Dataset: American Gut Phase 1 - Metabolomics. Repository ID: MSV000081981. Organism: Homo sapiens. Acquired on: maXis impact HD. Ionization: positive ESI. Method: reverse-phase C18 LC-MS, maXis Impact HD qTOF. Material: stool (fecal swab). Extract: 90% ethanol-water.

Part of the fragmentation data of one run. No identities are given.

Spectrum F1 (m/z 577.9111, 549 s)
227.2012	100%;
175.1318	99%;
255.2310	70%;
575.3721	51%;
186.1255	43%;
117.0907	28%;
273.1825	26%;
115.0733	26%;
460.4502	25%;
213.1760	24%;
564.3869	24%;
117.0744	23%;
215.1475	23%;
256.2407	22%

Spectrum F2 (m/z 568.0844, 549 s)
282.2794	100%;
310.3109	85%;
565.5698	58%;
566.5736	34%;
311.3136	20%;
299.3064	17%;
327.3374	16%;
281.2967	14%;
117.0915	12%;
309.3252	11%;
283.2798	10%;
175.1345	8%;
227.1981	8%;
255.2324	7%

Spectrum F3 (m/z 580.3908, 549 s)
580.3901	100%;
227.1998	19%;
255.2336	16%;
186.1262	15%;
283.2616	13%;
578.4169	13%;
117.0884	13%;
296.2651	10%;
175.1329	8%;
577.8824	8%;
273.9860	7%;
577.9183	6%;
577.3781	5%;
302.2122	5%

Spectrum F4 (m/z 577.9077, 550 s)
255.2320	100%;
227.1979	70%;
577.9140	56%;
117.0893	52%;
575.4313	45%;
575.3778	43%;
215.1550	38%;
186.1208	27%;
89.0587	25%;
576.3821	21%;
233.1765	20%;
379.2833	18%;
140.9809	18%;
216.1553	16%

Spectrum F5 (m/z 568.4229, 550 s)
282.2785	100%;
310.3099	76%;
565.5679	74%;
566.5652	36%;
311.3146	23%;
281.2943	16%;
299.3099	13%;
283.2753	13%;
117.0884	11%;
309.3250	10%;
227.2029	7%;
284.2847	6%;
328.3470	6%;
175.1310	5%

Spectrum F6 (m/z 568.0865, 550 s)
310.3096	100%;
282.2799	86%;
565.5708	83%;
566.5739	45%;
283.2831	26%;
311.3125	25%;
281.2976	24%;
117.0885	20%;
327.3365	19%;
175.1336	17%;
299.3064	17%;
233.1748	11%;
255.2309	10%;
309.3275	10%

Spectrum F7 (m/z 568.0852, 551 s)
310.3087	100%;
282.2789	97%;
565.5685	76%;
566.5723	28%;
311.3148	23%;
283.2788	22%;
117.0895	19%;
175.1312	18%;
309.3292	16%;
281.2940	16%;
299.3075	15%;
327.3391	13%;
227.2020	10%;
233.1740	6%

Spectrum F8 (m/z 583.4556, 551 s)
583.4535	100%;
283.2591	25%;
117.0896	24%;
580.3932	22%;
581.4495	17%;
133.0890	14%;
215.1430	13%;
255.2377	12%;
114.0954	11%;
581.3833	11%;
186.1308	11%;
175.1309	10%;
429.2557	10%;
247.7977	9%

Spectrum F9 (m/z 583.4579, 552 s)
583.4570	100%;
581.4368	41%;
580.8924	20%;
186.1208	11%;
580.3936	10%;
244.1664	10%;
175.1319	10%;
283.2596	6%;
151.1453	5%;
115.0707	5%;
117.0905	4%;
284.2655	4%;
331.2316	3%;
434.8336	3%

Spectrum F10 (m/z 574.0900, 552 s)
233.1760	100%;
227.2013	76%;
175.1326	71%;
186.1224	54%;
117.0934	46%;
571.4266	34%;
81.0280	23%;
87.0444	20%;
572.4156	18%;
115.0744	15%;
292.2133	15%;
259.8471	14%;
124.0461	14%;
571.3818	14%

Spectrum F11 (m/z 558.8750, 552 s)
124.0879	100%;
367.3597	71%;
227.2023	51%;
558.8726	45%;
255.2285	33%;
87.0426	23%;
556.9111	23%;
228.2107	17%;
98.9889	16%;
236.1521	13%;
125.0853	12%;
484.3187	12%;
97.0929	11%;
204.1583	11%

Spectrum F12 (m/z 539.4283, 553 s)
539.4276	100%;
282.2861	32%;
537.5404	24%;
283.2748	20%;
281.2931	16%;
536.3582	14%;
536.8643	12%;
87.0397	9%;
536.6069	9%;
537.3767	9%;
89.0567	8%;
255.2109	7%;
273.1906	7%;
137.1156	7%

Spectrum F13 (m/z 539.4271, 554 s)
539.4313	100%;
282.2784	80%;
283.2564	22%;
283.2840	14%;
537.5348	14%;
255.2294	10%;
311.2901	9%;
300.3064	8%;
227.1989	7%;
199.9091	7%;
254.2464	7%;
88.0446	6%;
234.2038	6%;
284.2559	6%

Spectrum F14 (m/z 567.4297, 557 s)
310.3098	100%;
565.5662	92%;
282.2810	79%;
309.3270	23%;
283.2796	21%;
299.3030	19%;
327.3338	19%;
281.2980	16%;
567.4220	15%;
311.3159	14%;
311.3023	12%;
300.3098	12%;
98.9840	10%;
175.1339	10%

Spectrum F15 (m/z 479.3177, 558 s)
98.9825	100%;
116.9959	19%;
435.3631	16%;
436.3665	11%;
267.1760	6%;
100.9889	4%;
286.1885	3%;
226.2128	3%;
99.1077	2%;
265.1947	2%;
268.1823	2%;
175.1234	2%;
227.1944	2%;
284.2723	2%

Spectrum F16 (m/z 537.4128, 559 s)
537.4155	100%;
282.2773	14%;
198.9093	6%;
281.2995	3%;
87.0404	3%;
255.2353	3%;
300.3178	3%;
322.2224	3%;
256.2350	2%;
89.0616	2%;
267.2722	2%;
345.3104	2%;
257.2355	2%;
521.5330	2%

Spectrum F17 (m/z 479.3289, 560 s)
98.9836	100%;
267.1751	17%;
435.3594	14%;
116.9938	10%;
100.9918	3%;
434.6653	3%;
268.1886	3%;
195.1181	3%;
464.1078	3%;
465.3896	3%;
477.4044	2%;
340.3762	2%

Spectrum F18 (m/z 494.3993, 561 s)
98.9836	100%;
435.3607	22%;
267.1732	19%;
85.1013	9%;
116.9906	8%;
393.3581	5%;
124.1259	5%;
285.1863	4%;
437.3593	4%;
133.0730	4%;
195.2133	4%;
193.1931	3%;
437.8440	3%;
171.0155	3%

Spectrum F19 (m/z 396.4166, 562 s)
396.4209	100%;
228.2332	13%;
89.0599	12%;
394.4190	8%;
97.1023	7%;
123.1138	7%;
276.8929	7%;
200.2017	6%;
200.1506	5%

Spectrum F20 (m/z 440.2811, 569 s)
98.9831	100%;
100.9860	45%;
438.4998	43%;
87.0415	15%;
437.3855	11%;
440.2832	11%;
225.1502	11%;
228.2016	11%;
119.0022	10%;
420.4310	8%;
226.2231	7%;
438.4412	7%;
377.3150	6%;
116.9926	6%

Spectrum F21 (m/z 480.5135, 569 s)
480.5170	100%;
98.9833	44%;
435.3632	12%;
117.0003	10%;
436.3695	10%;
128.1058	9%;
477.4263	7%;
133.0813	7%;
478.2142	7%;
461.3898	7%;
117.0889	6%;
478.5416	6%;
465.3646	6%;
100.9888	5%

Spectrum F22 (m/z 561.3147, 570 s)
561.3195	100%;
559.3812	97%;
124.0857	64%;
299.3080	19%;
310.3202	18%;
282.2773	15%;
559.3040	14%;
309.2343	13%;
281.2962	12%;
515.3004	11%;
99.0820	11%;
81.0706	11%;
559.1274	10%;
559.5392	9%

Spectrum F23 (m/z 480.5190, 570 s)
480.5147	100%;
98.9829	45%;
436.3597	16%;
256.2594	10%;
99.1168	6%;
311.2910	5%;
89.0574	4%;
134.0891	4%;
193.1960	4%;
87.0416	4%;
227.1881	4%;
478.4973	4%;
401.9788	4%;
100.9861	4%

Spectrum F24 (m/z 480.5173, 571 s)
480.5150	100%;
98.9843	45%;
100.9896	11%;
227.1936	7%;
436.3531	6%;
117.0938	6%;
87.0459	4%;
436.3957	4%;
466.3407	4%;
155.1756	4%;
239.1588	4%;
306.2302	4%;
421.1943	4%;
283.2617	3%

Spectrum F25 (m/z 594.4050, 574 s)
594.4034	100%;
311.2971	35%;
227.2032	26%;
592.4216	22%;
283.2635	20%;
592.3638	19%;
592.8976	18%;
591.3670	17%;
591.9178	17%;
158.1523	17%;
311.2710	16%;
228.2019	14%;
255.2310	13%;
194.1945	12%

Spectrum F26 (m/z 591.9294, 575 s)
310.3124	100%;
283.2615	91%;
227.2016	63%;
311.2936	43%;
255.2330	37%;
327.3488	37%;
591.9350	37%;
589.3694	28%;
309.3116	27%;
589.4449	25%;
373.2522	23%;
158.1533	22%;
284.2661	21%;
333.2186	21%

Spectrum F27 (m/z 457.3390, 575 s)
457.3400	100%;
383.2702	7%;
403.2397	6%;
411.2838	6%;
443.3168	6%;
454.3908	6%;
133.0833	6%;
147.0205	6%;
228.1846	6%;
382.3422	6%;
412.2768	5%

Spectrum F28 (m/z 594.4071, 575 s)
594.4066	100%;
591.9392	12%;
283.2651	10%;
592.4314	8%;
255.2305	8%;
227.1995	6%;
87.0429	6%;
311.3020	5%;
310.3193	4%;
284.2743	4%;
133.0823	3%;
177.1141	3%;
307.7217	3%;
315.1831	3%

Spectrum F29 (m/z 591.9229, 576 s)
310.3098	100%;
591.9303	74%;
255.2307	53%;
283.2637	46%;
311.2902	36%;
267.1750	30%;
589.4446	30%;
312.2999	29%;
227.2002	28%;
239.2595	22%;
237.9264	21%;
590.4125	21%;
87.0483	20%;
88.0475	20%

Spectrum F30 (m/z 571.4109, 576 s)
571.4191	100%;
227.2026	26%;
569.4020	13%;
123.1186	10%;
284.2592	10%;
421.3383	10%;
569.4874	10%;
501.5208	8%;
569.3151	8%;
184.1143	8%;
391.1590	8%;
568.4126	8%;
550.3185	7%;
89.0594	7%
